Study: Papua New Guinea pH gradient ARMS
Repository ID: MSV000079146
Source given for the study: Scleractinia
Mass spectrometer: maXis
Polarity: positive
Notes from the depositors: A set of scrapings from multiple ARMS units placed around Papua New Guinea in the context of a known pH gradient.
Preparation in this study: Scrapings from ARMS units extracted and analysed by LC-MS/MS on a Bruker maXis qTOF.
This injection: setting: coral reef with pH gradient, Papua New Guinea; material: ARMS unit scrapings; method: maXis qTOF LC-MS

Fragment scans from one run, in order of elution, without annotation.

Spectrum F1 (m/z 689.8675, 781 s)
[
(135.0161,11.4)
(158.9848,14.7)
(167.0888,9.6)
(226.9836,100.0)
(266.9875,10.4)
(268.0031,12.4)
(284.9652,10.9)
(294.9756,16.2)
(338.9852,20.8)
(352.9531,31.0)
(362.9758,28.9)
(363.9739,9.6)
(376.9329,10.2)
(404.9602,22.8)
(420.9536,16.2)
(421.0284,17.3)
(430.9766,41.4)
(447.9541,10.7)
(469.9909,21.1)
(485.2379,10.7)
(498.9708,19.8)
(566.9771,24.6)
(608.9556,16.0)
(624.9218,12.4)
(635.0828,12.2)
(678.0068,12.2)
(686.5333,17.8)
(687.5447,10.4)
]

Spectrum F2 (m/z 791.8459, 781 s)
[
(158.9888,13.0)
(226.9859,100.0)
(266.0127,18.3)
(294.9872,15.9)
(325.0921,12.8)
(352.9447,17.7)
(362.9801,31.6)
(363.0329,13.0)
(381.0400,13.3)
(381.9634,14.8)
(404.9634,20.0)
(420.9278,15.4)
(430.9703,38.8)
(431.9660,18.6)
(448.9530,12.2)
(498.9623,13.3)
(538.3325,12.5)
(559.5912,13.0)
(561.5280,13.3)
(566.9647,74.2)
(585.9785,13.9)
(608.9512,15.4)
(610.9894,13.3)
(676.9487,15.4)
(702.9916,15.9)
(771.9869,13.6)
(789.5438,13.0)
(789.6221,13.0)
]

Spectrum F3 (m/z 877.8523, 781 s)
[
(158.9866,21.4)
(198.0044,9.0)
(226.9823,100.0)
(266.0027,11.8)
(337.9929,8.4)
(350.9023,8.9)
(353.9550,8.4)
(362.9807,40.1)
(379.9568,8.2)
(389.3288,9.7)
(401.9966,8.9)
(404.9734,21.4)
(413.2360,9.7)
(430.9708,30.4)
(432.9880,10.7)
(448.9572,8.4)
(469.9903,29.3)
(472.9740,13.6)
(498.9715,11.7)
(537.9984,10.4)
(540.9680,20.4)
(566.9709,15.6)
(567.9700,8.6)
(605.9900,9.0)
(636.9822,8.7)
(724.0526,10.5)
(765.2331,8.7)
(807.5543,9.5)
]

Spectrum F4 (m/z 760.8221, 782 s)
[
(130.0309,13.2)
(159.0173,21.2)
(201.0256,14.7)
(216.9948,11.4)
(223.1698,10.7)
(227.0314,100.0)
(285.0088,9.8)
(296.0382,12.7)
(337.0515,13.0)
(353.0200,29.2)
(353.0905,11.6)
(355.0194,9.6)
(363.0531,30.8)
(393.4479,9.8)
(405.0813,13.8)
(421.0345,11.8)
(423.0192,11.8)
(431.0592,24.3)
(435.0372,11.4)
(437.0323,11.4)
(478.4935,13.2)
(489.0390,12.1)
(541.0830,12.5)
(583.6332,9.6)
(609.0890,11.6)
(670.0677,10.0)
(677.1038,13.8)
(702.6793,10.0)
]

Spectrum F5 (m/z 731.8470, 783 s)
[
(201.0268,13.9)
(227.0326,100.0)
(258.9836,13.3)
(295.0466,13.9)
(298.0761,14.7)
(345.2648,15.3)
(347.3539,13.3)
(363.0528,40.1)
(365.0506,18.0)
(380.0606,16.5)
(395.0525,17.4)
(431.0624,15.9)
(463.3711,19.2)
(465.3786,16.8)
(499.0831,19.5)
(500.0666,13.0)
(567.0599,13.9)
(567.0914,14.2)
(567.1182,19.8)
(599.4102,15.0)
(626.1097,13.3)
(627.2806,13.6)
(629.3363,19.8)
(677.0831,15.0)
(685.4425,16.5)
(688.6982,14.2)
(695.1384,30.4)
(728.7341,14.2)
]

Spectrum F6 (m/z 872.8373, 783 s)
[
(159.0390,19.8)
(174.9299,3.9)
(217.0288,4.4)
(227.0589,100.0)
(228.0622,9.0)
(229.0663,4.7)
(295.0841,4.5)
(363.1023,19.2)
(364.1029,3.9)
(365.1140,4.0)
(379.0829,5.4)
(409.3648,4.6)
(431.1243,23.5)
(499.1463,19.5)
(567.1655,13.0)
(571.5248,3.9)
(597.1812,3.9)
(601.4843,4.4)
(635.1839,17.4)
(703.2078,12.2)
(710.4817,4.8)
(751.3797,4.1)
(771.2255,14.5)
(772.2593,5.3)
(772.7281,4.7)
(777.4721,5.1)
(803.1691,3.8)
(839.2314,8.1)
]

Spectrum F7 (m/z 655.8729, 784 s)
[
(130.0480,17.7)
(135.0717,12.2)
(141.1326,15.9)
(159.0436,14.6)
(201.0494,20.4)
(202.0550,18.9)
(227.0621,100.0)
(245.1816,16.8)
(295.0876,30.5)
(337.0932,36.0)
(339.0871,17.1)
(363.1031,53.7)
(402.1185,12.5)
(402.3109,11.9)
(431.1233,27.7)
(449.0989,13.1)
(470.1788,29.3)
(473.1305,50.3)
(474.1251,12.5)
(499.1254,11.9)
(503.1199,12.8)
(541.1617,24.7)
(557.1586,13.7)
(567.1586,13.7)
(605.1563,12.8)
(613.5837,18.3)
(634.7192,14.3)
(653.8231,15.2)
]

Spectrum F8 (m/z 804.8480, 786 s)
[
(90.9959,3.3)
(159.0067,21.9)
(160.0088,3.6)
(216.9893,3.7)
(227.0129,100.0)
(228.0140,4.4)
(281.0077,3.5)
(295.0176,10.9)
(296.0263,3.4)
(337.0130,3.6)
(363.0235,41.5)
(364.0136,3.6)
(431.0319,40.9)
(432.0357,6.6)
(433.0640,3.3)
(439.2964,3.3)
(460.0486,3.5)
(499.0359,25.1)
(500.0296,6.7)
(534.0240,4.0)
(567.0485,15.8)
(568.0344,4.7)
(635.0423,13.3)
(703.0510,9.1)
(704.0644,4.6)
(771.0586,11.1)
(772.0312,4.5)
(773.0376,3.6)
]

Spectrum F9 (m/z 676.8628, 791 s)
[
(158.9628,30.1)
(174.9520,8.9)
(200.9521,100.0)
(201.9588,7.8)
(226.9506,46.9)
(242.9243,20.0)
(243.9337,6.2)
(262.0114,7.2)
(270.9732,5.5)
(276.9301,5.5)
(294.9349,6.0)
(336.9270,46.2)
(336.9697,5.3)
(338.9279,7.3)
(362.9251,13.7)
(378.9060,9.6)
(380.8899,6.3)
(404.9122,14.5)
(422.8911,5.8)
(430.9208,21.0)
(446.8992,7.0)
(472.9005,7.0)
(475.2923,7.6)
(476.9207,6.5)
(545.4242,5.5)
(582.8589,5.5)
(610.8897,6.7)
(650.8494,6.5)
]

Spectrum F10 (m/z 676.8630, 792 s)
[
(106.9494,6.6)
(158.9639,23.7)
(174.9348,7.2)
(200.9518,100.0)
(201.9570,10.5)
(226.9509,67.5)
(227.2184,6.6)
(242.9214,14.2)
(249.9223,8.1)
(253.0974,6.1)
(268.9491,6.1)
(270.9811,7.3)
(294.9407,10.2)
(298.9168,6.7)
(308.8871,5.8)
(310.9090,6.2)
(336.9269,70.3)
(337.9264,9.8)
(362.9247,23.2)
(379.9216,10.0)
(401.7933,6.0)
(404.9185,13.7)
(430.9102,39.8)
(488.8463,6.2)
(496.4173,6.7)
(498.8927,14.3)
(554.3375,6.4)
(584.8711,6.4)
]

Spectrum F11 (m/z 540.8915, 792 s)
[
(96.9177,7.1)
(106.9463,14.9)
(146.1177,6.6)
(158.9660,14.4)
(166.0560,9.1)
(174.9348,6.6)
(198.0860,7.1)
(200.9524,100.0)
(208.9448,8.3)
(226.9489,46.6)
(227.9599,5.9)
(228.9526,13.5)
(236.9011,6.8)
(242.9282,5.9)
(243.9382,7.6)
(251.1697,6.8)
(264.9315,6.2)
(266.9177,10.2)
(270.9483,7.7)
(270.9745,6.9)
(294.9435,8.3)
(306.9012,7.3)
(336.9277,12.3)
(362.9187,8.7)
(378.9153,7.7)
(404.9059,8.4)
(429.7697,6.8)
(475.3311,6.1)
]

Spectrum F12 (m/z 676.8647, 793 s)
[
(135.0154,9.7)
(158.9827,35.1)
(174.9582,9.3)
(200.9766,100.0)
(201.9743,8.0)
(215.1542,13.6)
(226.9775,61.7)
(228.0078,9.3)
(242.7917,9.9)
(268.9728,15.6)
(288.9661,11.4)
(294.9718,8.4)
(306.9436,8.8)
(336.9656,52.6)
(362.9714,31.8)
(363.9698,8.1)
(404.8144,8.3)
(404.9587,16.1)
(424.9432,13.6)
(430.9577,9.7)
(430.9971,11.4)
(431.9686,8.3)
(446.9282,12.8)
(492.9413,8.8)
(532.8625,9.4)
(566.9429,8.1)
(650.9274,11.0)
(660.9367,8.1)
]

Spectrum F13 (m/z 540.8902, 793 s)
[
(106.9639,11.0)
(130.0005,11.0)
(132.9857,9.4)
(133.9929,8.9)
(158.9826,13.6)
(159.9819,8.8)
(174.9870,10.1)
(197.9441,8.4)
(200.9759,100.0)
(201.9743,10.1)
(202.9853,9.3)
(220.9567,15.1)
(226.9791,49.5)
(227.9849,9.6)
(242.9552,11.0)
(260.9225,9.8)
(267.9614,7.9)
(268.9233,9.3)
(287.9165,7.6)
(288.9594,16.1)
(292.9227,9.3)
(304.9141,11.3)
(310.9140,9.8)
(330.9605,8.2)
(336.9671,7.6)
(341.1469,10.5)
(350.9095,8.1)
(496.3205,9.4)
]

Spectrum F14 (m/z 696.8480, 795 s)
[
(158.9827,12.1)
(193.1287,5.0)
(220.9590,12.9)
(226.9770,27.7)
(228.9878,4.8)
(242.9524,5.0)
(288.9547,100.0)
(289.9549,5.8)
(289.9802,6.0)
(290.9675,7.4)
(318.9836,4.9)
(350.9530,5.5)
(352.9431,4.8)
(356.9487,20.4)
(362.9536,5.0)
(418.9156,7.0)
(418.9400,5.4)
(422.9177,5.1)
(424.9445,10.7)
(466.9248,5.0)
(478.8676,5.2)
(485.9975,6.0)
(486.9168,9.9)
(492.9336,8.5)
(507.9319,6.1)
(564.8719,5.8)
(608.9586,5.0)
(684.8720,5.1)
]

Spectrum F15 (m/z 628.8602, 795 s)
[
(158.9796,4.4)
(174.9574,4.9)
(200.9735,5.5)
(214.9375,5.3)
(220.9612,15.4)
(226.9780,12.9)
(239.9800,4.3)
(288.9544,100.0)
(289.9573,9.3)
(290.9628,5.4)
(300.9501,4.8)
(304.9338,5.1)
(355.8844,5.6)
(356.9529,16.2)
(357.9515,4.2)
(359.0038,4.4)
(365.0745,6.3)
(420.9278,4.4)
(424.9457,4.1)
(435.2951,4.2)
(439.9541,4.8)
(459.8703,4.2)
(466.9138,5.5)
(486.9235,7.1)
(492.9370,5.2)
(494.3299,4.2)
(514.9174,4.5)
(552.9209,7.4)
]

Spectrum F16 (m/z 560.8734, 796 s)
[
(129.9873,7.9)
(158.9614,17.1)
(220.9350,71.1)
(222.9246,9.1)
(224.9341,7.3)
(226.9482,24.6)
(238.9360,8.2)
(268.9370,8.6)
(288.9210,100.0)
(289.9456,13.1)
(291.9247,7.5)
(304.8917,8.9)
(305.1454,7.3)
(308.8626,9.1)
(313.1620,10.0)
(350.9031,6.6)
(354.8784,7.0)
(356.1061,10.0)
(356.9027,8.4)
(360.8652,7.5)
(368.9131,6.6)
(378.8914,7.9)
(418.8792,7.3)
(419.8890,12.1)
(454.8632,8.4)
(486.8542,7.2)
(498.8717,7.9)
(502.8446,7.2)
]

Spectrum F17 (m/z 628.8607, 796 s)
[
(105.9430,8.9)
(158.9664,11.1)
(188.8928,8.8)
(198.9578,10.0)
(216.9227,8.5)
(220.9356,7.4)
(226.9530,19.2)
(288.9212,100.0)
(289.2378,7.7)
(289.9299,7.3)
(334.8863,8.5)
(350.8942,8.5)
(356.9153,7.7)
(356.9742,7.4)
(398.9022,7.7)
(402.8984,6.8)
(422.8626,8.2)
(425.8791,7.3)
(430.8714,8.6)
(436.8989,8.9)
(450.8947,7.7)
(466.8727,10.7)
(480.8293,7.3)
(486.8531,7.3)
(490.8673,14.4)
(512.8052,7.3)
(528.8694,8.0)
(531.0227,6.8)
]
